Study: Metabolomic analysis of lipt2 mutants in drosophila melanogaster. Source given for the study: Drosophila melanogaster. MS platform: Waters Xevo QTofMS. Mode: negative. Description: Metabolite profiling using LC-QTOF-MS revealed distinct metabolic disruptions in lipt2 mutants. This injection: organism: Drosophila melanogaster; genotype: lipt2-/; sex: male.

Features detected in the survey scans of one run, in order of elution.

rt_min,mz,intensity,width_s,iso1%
18.68,100.936,3.0e0,7,-
18.68,177.848,2.0e0,4,-
18.69,242.971,1.3e1,6,-
18.69,321.003,4.1e0,5,-
18.69,412.883,3.0e0,4,-
18.70,249.981,1.6e1,4,-
18.70,144.977,7.1e0,6,-
18.71,118.930,1.4e1,4,-
18.71,112.984,1.1e1,9,-
18.71,120.925,6.5e0,12,-
18.73,269.952,5.1e0,9,-
18.73,340.772,3.0e0,6,-
18.74,194.879,1.1e1,6,-
18.74,174.833,7.1e0,4,-
18.74,219.853,5.1e0,5,-
18.74,183.892,3.0e0,4,-
18.75,184.827,5.1e0,6,-
18.77,134.946,1.4e1,6,-
18.80,102.956,1.1e1,8,-
18.81,225.936,8.1e0,11,-
18.81,157.998,7.1e0,8,-
18.81,104.953,6.1e0,6,-
18.81,328.904,4.1e0,5,-
18.82,486.651,2.0e0,6,-
18.82,96.921,2.0e0,6,-
18.83,134.941,1.7e1,6,-
18.83,168.836,1.5e1,8,-
18.83,174.831,8.1e0,9,-
18.83,89.025,4.1e0,12,-
18.84,94.926,1.5e1,11,-
18.84,72.943,1.3e1,6,-
18.87,170.831,2.1e1,8,-
18.87,249.977,1.0e1,8,-
18.87,296.951,3.0e0,6,-
18.88,170.914,3.0e0,4,-
18.89,192.957,1.4e1,15,-
18.90,240.971,1.0e1,4,-
18.90,128.961,8.9e0,4,-
18.90,220.923,8.8e0,7,-
18.90,184.832,7.1e0,8,-
